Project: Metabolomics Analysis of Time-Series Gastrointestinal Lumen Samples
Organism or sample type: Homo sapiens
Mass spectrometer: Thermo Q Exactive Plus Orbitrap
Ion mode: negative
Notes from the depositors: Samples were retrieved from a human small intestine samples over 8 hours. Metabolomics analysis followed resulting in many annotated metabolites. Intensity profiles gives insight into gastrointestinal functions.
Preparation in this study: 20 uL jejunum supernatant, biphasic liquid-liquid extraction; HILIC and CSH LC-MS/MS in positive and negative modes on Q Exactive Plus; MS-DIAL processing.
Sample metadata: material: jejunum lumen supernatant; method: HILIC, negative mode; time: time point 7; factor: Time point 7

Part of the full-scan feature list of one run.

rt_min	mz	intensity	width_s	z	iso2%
9.79	327.092	3.7e5	20	-	-
9.79	241.093	2.3e5	3	1	-
9.79	78.957	1.2e5	9	-	-
9.79	333.104	1.2e5	2	-	-
9.79	347.120	1.2e5	2	1	-
9.80	374.130	1.4e5	2	1	-
9.81	112.984	4.2e5	3	-	-
9.81	403.157	8.1e4	2	-	-
9.81	284.124	1.9e5	2	1	-
9.82	102.932	8.9e4	2	-	-
9.82	341.108	5.4e5	2	1	3
9.82	455.101	1.1e5	3	1	-
9.83	533.171	6.7e5	2	1	5
9.83	377.084	2.8e5	2	1	38
9.83	477.145	2.4e5	2	1	-
9.83	507.155	1.5e5	2	1	-
9.84	246.145	1.3e5	4	1	-
9.84	102.932	1.3e5	3	-	-
9.84	230.125	1.2e5	3	1	-
9.84	148.917	9.5e4	6	-	-
9.84	90.932	8.2e4	6	-	-
9.85	112.984	3.9e5	3	1	-
9.85	146.922	2.5e5	5	-	-
9.85	268.104	1.0e5	5	1	-
9.85	192.927	1.9e5	5	1	40
9.85	132.866	1.5e5	6	-	-
9.85	325.077	1.2e5	3	1	-
9.85	191.005	8.5e4	8	-	-
9.86	228.062	2.1e5	3	1	-
9.86	246.072	2.0e5	3	-	-
9.87	399.045	1.1e5	2	1	-
9.87	463.178	8.6e4	2	1	-
9.87	89.023	4.0e5	3	-	-
9.88	355.087	1.1e5	4	1	-
9.89	202.118	2.6e5	3	1	-
9.89	405.100	1.2e5	5	-	-
9.89	241.093	9.7e4	3	-	-
9.90	191.008	8.5e4	3	-	-
9.91	274.140	1.6e5	4	-	-
9.91	78.957	1.1e5	2	-	-
9.91	115.002	2.3e5	4	-	-
9.91	401.045	1.8e5	2	1	-
9.91	667.125	1.5e5	1	1	-
9.91	83.264	1.2e5	2	-	-
9.91	277.139	8.7e4	4	1	-
9.93	260.136	8.0e4	4	-	-
9.94	270.120	8.0e4	3	-	-
9.94	288.130	3.4e5	3	1	-
9.94	115.002	2.1e5	1	-	-
9.94	260.124	1.8e5	6	1	-
9.95	135.047	5.1e5	7	-	-
9.95	78.957	8.6e4	2	-	-
9.96	357.103	6.0e5	2	1	4
9.96	112.984	4.0e5	3	1	-
9.96	232.129	2.0e5	3	1	-
9.96	405.100	1.4e5	6	-	-
9.96	259.140	1.0e5	5	-	-
9.97	89.023	3.8e5	6	-	-
9.98	96.968	2.2e5	4	-	-
9.98	191.102	9.2e4	6	-	-
9.98	78.957	8.8e4	2	-	-
9.98	191.064	8.6e4	20	-	-
9.99	259.043	1.8e5	7	-	-
9.99	134.016	1.7e5	1	-	-
9.99	75.007	1.6e5	2	-	-
9.99	191.065	9.1e4	8	-	-
9.99	191.005	8.3e4	1	-	-
10.00	389.033	1.5e5	4	-	-
10.01	331.983	2.1e5	12	-	-
10.01	193.059	1.7e5	20	-	-
10.01	549.166	1.5e5	2	1	-
10.01	503.160	1.2e5	4	-	-
10.01	191.007	8.7e4	1	-	-
10.02	112.984	4.0e5	7	-	-
10.02	243.041	2.5e5	4	1	-
10.03	115.002	2.9e5	2	-	-
10.03	96.968	1.9e5	2	-	-
10.03	89.023	3.7e5	4	-	-
10.03	239.015	9.3e4	2	-	-
10.06	216.908	5.9e5	3	-	-
10.06	289.023	4.9e5	2	1	5
10.06	304.981	4.6e5	2	1	-
10.06	196.922	2.7e5	1	-	-
10.06	134.016	2.1e5	4	-	-
10.06	237.887	9.6e4	2	1	-
10.06	288.986	9.5e4	2	-	-
10.06	291.002	9.5e4	2	-	-
10.06	97.958	8.7e4	2	-	-
10.06	336.858	8.5e4	2	-	-
10.06	335.028	8.0e4	2	-	-
10.07	115.002	3.9e5	3	-	-
10.07	207.013	3.4e5	3	1	-
10.07	111.007	1.8e5	3	1	-
10.07	405.117	1.3e5	3	1	-
10.07	129.018	1.2e5	23	1	-
10.07	209.029	1.0e5	5	-	-
10.07	355.087	9.5e4	3	-	-
10.08	311.005	8.6e4	4	-	-
10.08	75.007	1.5e5	16	-	-
10.09	101.023	1.1e5	8	-	-
10.10	114.987	3.0e5	1	-	-
10.10	226.995	1.2e5	19	-	-
10.10	711.219	2.0e5	2	1	9
10.10	701.190	1.9e5	2	1	36
10.10	665.213	1.6e5	2	1	-
10.12	130.982	5.6e5	3	1	-
10.12	114.987	3.9e5	2	1	15
10.12	305.036	1.3e5	8	-	-
10.12	131.983	9.1e4	3	-	-
10.12	89.023	2.9e5	5	-	-
10.12	386.938	9.0e4	2	-	-
10.12	226.965	1.3e5	11	1	-
10.13	135.047	1.6e5	1	-	-
10.13	116.927	1.2e5	6	-	-
10.13	132.980	8.5e4	4	-	-
10.13	112.984	3.3e5	3	-	-
10.14	132.866	1.8e5	1	-	-
10.15	96.959	3.7e5	3	-	-
10.16	132.866	2.1e5	1	-	-
10.16	130.982	3.1e5	5	-	-
10.17	112.984	3.3e5	2	-	-
10.19	112.984	3.5e5	1	-	-
10.20	89.023	3.2e5	2	-	-
10.21	112.984	3.8e5	2	-	-
10.21	96.968	1.6e5	8	-	-
10.23	132.866	2.3e5	5	-	-
10.24	112.984	3.6e5	1	-	-
10.24	89.023	3.2e5	3	-	-
10.25	115.002	1.1e5	5	-	-
10.26	112.984	3.8e5	1	-	-
10.26	135.047	1.8e5	13	-	-
10.27	132.866	2.5e5	2	-	-
10.27	96.968	1.6e5	2	-	-
10.27	115.002	1.3e5	3	1	-
10.28	112.984	3.9e5	1	-	-
10.30	89.023	3.1e5	3	-	-
10.30	369.066	3.0e5	2	1	4
10.31	96.968	1.5e5	3	-	-
10.31	112.984	4.0e5	4	-	-
10.32	383.118	5.6e5	13	1	-
10.33	129.018	7.9e4	10	-	-
10.34	96.959	1.6e5	4	-	-
10.35	75.007	1.2e5	1	-	-
10.35	89.023	3.2e5	5	-	-
10.36	166.042	1.8e5	17	-	-
10.36	132.866	2.6e5	4	-	-
10.36	115.002	1.3e5	5	-	-
10.37	135.048	1.5e5	12	-	-
10.37	195.050	6.6e5	15	1	2
10.37	112.984	3.9e5	3	-	-
10.37	405.100	2.6e5	14	1	-
10.37	379.085	1.0e5	11	1	-
10.38	101.023	9.9e4	26	-	-
10.38	132.866	2.8e5	3	-	-
10.39	75.007	1.3e5	5	-	-
10.39	89.023	3.2e5	2	-	-
10.40	316.928	9.6e4	14	-	-
10.40	112.984	3.9e5	3	-	-
10.40	160.841	2.4e5	9	-	-
10.41	146.937	3.0e5	17	-	-
10.42	249.014	8.6e4	34	-	-
10.44	146.960	1.9e5	2	-	-
10.46	132.866	2.9e5	4	-	-
10.46	102.947	1.3e5	2	-	-
10.46	175.958	1.8e5	25	-	-
10.48	146.937	3.4e5	4	-	-
10.48	146.960	2.3e5	3	-	-
10.48	126.879	1.7e5	5	1	-
10.50	146.960	2.4e5	6	-	-
10.50	304.913	4.4e5	18	-	-
10.50	242.943	1.5e5	58	-	-
10.51	112.984	4.1e5	4	-	-
10.51	259.043	2.8e5	39	-	-
10.51	321.013	1.4e5	21	-	-
10.51	178.948	1.2e5	22	-	-
10.51	75.007	1.1e5	2	-	-
10.51	372.900	1.0e5	21	1	-
10.51	434.871	9.1e4	11	-	-
10.54	158.977	1.9e5	4	-	-
10.54	75.007	1.1e5	4	-	-
10.57	160.841	2.9e5	5	-	-
10.57	112.984	4.1e5	2	-	-
10.58	96.968	1.1e5	1	-	-
10.59	89.023	2.7e5	2	-	-
10.59	135.028	2.6e5	1	-	-
10.60	132.866	3.1e5	8	-	-
10.60	102.947	1.6e5	7	-	-
10.60	75.007	1.1e5	3	-	-
10.60	112.984	4.1e5	5	-	-
10.60	133.013	3.9e5	2	-	-
10.60	126.879	1.9e5	13	-	-
10.60	128.877	1.2e5	13	-	-
10.60	135.028	2.6e5	2	-	-
10.62	146.960	1.9e5	3	-	-
10.63	102.947	1.6e5	3	-	-
10.63	96.968	1.2e5	3	-	-
10.64	132.866	3.2e5	2	-	-
10.65	135.028	2.4e5	2	-	-
10.65	96.968	1.2e5	1	-	-
10.66	101.023	8.4e4	11	-	-
10.67	89.023	3.1e5	7	-	-
10.68	112.984	4.2e5	2	-	-
10.68	132.866	3.3e5	3	-	-
10.68	160.841	3.0e5	6	-	-
10.68	135.028	2.4e5	2	-	-
10.68	96.968	1.1e5	3	-	-
10.69	102.947	1.7e5	3	-	-
10.69	320.885	1.5e5	89	-	-
10.70	75.007	1.1e5	2	-	-
10.70	133.013	3.6e5	1	-	-
10.70	135.028	2.2e5	1	-	-
10.72	160.841	3.0e5	2	-	-
10.73	132.866	3.0e5	4	-	-
10.73	87.007	8.1e4	5	-	-
10.73	112.984	4.1e5	2	-	-
10.73	133.013	3.6e5	2	1	-
10.74	160.841	3.3e5	2	-	-
10.74	96.968	1.1e5	1	-	-
10.75	135.028	2.0e5	3	-	-
10.75	102.947	1.8e5	4	-	-
10.76	112.984	3.9e5	1	-	-
10.76	96.968	1.2e5	3	-	-
10.77	102.947	1.8e5	2	-	-
10.77	133.013	3.4e5	2	-	-
10.77	75.007	1.1e5	1	-	-
10.77	89.023	3.2e5	3	-	-
10.79	132.866	3.1e5	4	-	-
10.80	89.023	2.8e5	1	-	-
10.81	102.947	1.9e5	2	-	-
10.83	102.947	1.7e5	1	1	-
10.83	75.007	1.1e5	1	-	-
10.83	112.984	4.3e5	1	-	-
10.83	133.013	3.4e5	1	-	-
10.83	96.968	1.2e5	3	-	-
10.84	135.028	1.9e5	2	-	-
10.84	102.947	1.8e5	1	-	-
10.85	112.984	4.1e5	1	-	-
10.85	135.028	1.7e5	1	-	-
10.86	102.947	1.8e5	2	-	-
10.86	135.028	1.8e5	1	-	-
10.86	126.879	1.9e5	8	1	-
10.86	132.866	2.8e5	1	-	-
10.86	89.023	2.7e5	2	-	-
10.88	89.023	3.0e5	1	-	-
10.88	87.007	8.0e4	1	-	-
10.88	160.841	4.0e5	8	-	-
10.89	112.984	4.1e5	2	-	-
10.89	96.968	1.1e5	4	-	-
10.89	132.866	2.9e5	5	-	-
10.91	75.007	9.6e4	2	-	-
10.91	102.947	1.9e5	2	1	-
10.93	112.984	4.3e5	1	-	-
10.93	89.023	2.5e5	2	-	-
10.93	135.028	1.7e5	2	-	-
10.93	146.960	1.1e5	17	-	-
10.93	101.023	8.3e4	23	-	-
10.94	102.947	2.1e5	2	-	-
10.95	89.023	2.6e5	1	-	-
10.97	89.023	3.0e5	2	-	-
10.97	96.968	1.1e5	1	-	-
10.98	133.013	3.3e5	5	-	-
10.99	112.984	4.3e5	3	-	-
10.99	160.841	3.9e5	9	-	-
10.99	209.029	1.7e5	56	-	-
10.99	96.968	1.1e5	1	-	-
10.99	136.908	9.3e4	42	-	-
11.00	102.947	2.1e5	3	-	-
11.00	89.023	2.8e5	3	-	-
11.00	75.007	1.1e5	2	-	-
11.02	132.866	2.9e5	5	-	-
11.03	112.984	4.4e5	3	-	-
11.05	89.023	2.9e5	1	-	-
11.05	75.007	1.0e5	4	-	-
11.07	112.984	4.3e5	2	-	-
11.08	132.866	3.2e5	5	-	-
11.08	126.879	2.1e5	15	-	-
11.08	128.877	1.4e5	58	-	-
11.08	154.973	1.1e5	13	-	-
11.08	353.072	9.6e4	56	-	-
11.10	160.841	6.1e5	7	-	-
11.10	75.007	9.7e4	1	-	-
11.11	89.023	2.7e5	4	-	-
11.11	87.007	8.2e4	4	-	-
11.12	96.968	1.1e5	4	-	-
11.12	133.013	2.7e5	2	-	-
11.13	89.023	2.7e5	1	-	-
11.14	75.007	9.6e4	2	-	-
11.14	96.968	1.1e5	1	-	-
11.15	133.013	2.5e5	6	-	-
11.16	112.984	4.5e5	4	-	-
11.16	132.866	3.6e5	4	-	-
11.16	96.968	1.2e5	3	-	-
11.17	170.832	2.6e5	66	-	-
11.17	102.947	2.2e5	5	-	-
11.17	126.879	2.0e5	5	-	-
11.17	168.835	1.7e5	66	-	-
11.17	136.908	8.2e4	7	-	-
11.18	89.023	2.9e5	4	-	-
11.21	160.841	6.5e5	15	-	-
11.21	112.984	4.5e5	4	-	-
11.21	172.829	1.5e5	65	-	-
11.22	154.973	1.2e5	8	-	-
11.23	96.968	1.1e5	3	-	-
11.23	87.007	8.2e4	2	-	-
11.24	132.866	3.3e5	3	-	-
11.25	133.013	2.3e5	1	-	-
11.25	96.968	1.1e5	1	-	-
11.26	102.947	2.2e5	3	-	-
11.26	101.023	8.1e4	3	-	-
11.27	89.023	2.9e5	5	-	-
11.27	126.879	2.0e5	10	-	-
11.27	75.007	9.9e4	5	-	-
11.27	96.968	1.2e5	2	-	-
11.28	102.947	2.3e5	3	-	-
11.30	132.866	3.6e5	2	-	-
11.30	112.984	4.2e5	1	-	-
11.30	152.977	1.0e5	6	-	-
11.31	154.973	1.6e5	5	-	-
11.31	136.908	8.7e4	8	-	-
11.32	96.968	1.1e5	2	-	-
11.33	133.013	2.1e5	3	-	-
11.33	75.007	9.5e4	1	-	-
11.33	154.973	1.6e5	2	-	-
11.33	87.007	7.9e4	7	-	-
11.34	89.023	2.9e5	5	-	-
11.34	102.947	2.3e5	3	-	-
11.35	96.968	1.1e5	3	-	-
11.35	152.977	1.4e5	4	-	-
11.36	132.866	3.5e5	5	-	-
11.36	101.023	8.5e4	21	-	-
11.36	112.984	4.6e5	4	-	-
11.37	133.013	2.1e5	1	-	-
11.37	154.973	2.0e5	3	-	-
11.40	160.841	6.2e5	1	-	-
11.40	112.984	4.4e5	2	-	-
11.41	126.879	1.7e5	1	-	-
11.41	96.968	1.2e5	3	-	-
11.42	112.984	4.3e5	1	-	-
11.44	160.841	6.0e5	2	-	-
11.44	112.984	4.3e5	2	-	-
11.44	132.866	3.6e5	5	-	-
11.44	102.947	2.5e5	3	-	-
11.44	154.973	2.1e5	4	-	-
11.45	126.879	2.0e5	16	1	-
11.47	102.947	2.5e5	4	-	-
11.48	75.007	8.8e4	2	-	-
11.51	152.977	1.8e5	8	-	-
11.51	89.023	2.5e5	3	-	-
11.52	132.866	3.6e5	2	-	-
11.52	154.973	2.5e5	4	-	-
11.52	136.908	9.4e4	18	-	-
11.53	112.984	4.3e5	2	-	-
11.53	96.968	1.2e5	9	-	-
11.53	75.007	9.0e4	3	-	-
11.55	133.013	1.7e5	2	-	-
11.56	154.973	3.1e5	4	-	-
11.56	152.977	2.2e5	3	-	-
11.56	128.973	8.9e4	2	-	-
11.57	75.007	8.9e4	1	-	-
11.58	128.973	9.5e4	1	-	-
11.58	96.968	1.1e5	3	-	-
11.59	152.977	2.4e5	2	-	-
11.60	102.947	2.6e5	2	-	-
11.61	112.984	4.3e5	4	-	-
11.61	89.023	2.7e5	9	-	-
11.61	133.013	1.7e5	6	-	-
11.62	154.973	3.7e5	4	-	-
11.64	152.977	2.5e5	3	-	-
11.65	96.968	1.1e5	1	-	-
11.65	154.973	3.7e5	2	-	-
11.66	112.984	4.1e5	2	-	-
11.68	112.984	4.2e5	2	-	-
11.68	132.866	4.3e5	10	-	-
11.68	89.023	2.4e5	2	-	-
11.68	96.968	1.1e5	3	-	-
11.69	154.973	4.1e5	3	-	-
11.70	152.977	3.1e5	4	-	-
11.71	96.968	1.2e5	1	-	-
11.71	289.936	1.1e5	51	-	-
11.72	133.013	1.6e5	3	-	-
11.72	132.866	4.5e5	6	-	-
11.73	102.947	2.7e5	1	-	-
11.73	128.973	1.3e5	3	-	-
11.73	206.972	5.8e5	33	-	-
11.73	75.007	9.7e4	4	-	-
11.74	230.955	6.6e5	41	1	-
11.74	256.954	6.3e5	42	-	-
11.74	154.973	4.1e5	3	-	-
11.74	152.977	3.0e5	2	-	-
11.74	228.959	1.7e5	33	-	-
11.75	101.023	8.5e4	26	-	-
11.75	102.947	2.6e5	2	-	-
11.75	96.968	1.1e5	2	-	-
11.76	87.007	8.1e4	7	-	-
11.77	102.947	2.7e5	5	-	-
11.78	152.977	2.9e5	3	-	-
11.78	96.968	1.1e5	1	-	-
11.78	112.984	4.3e5	6	-	-
11.78	128.973	1.2e5	2	-	-
11.78	75.007	8.9e4	2	-	-
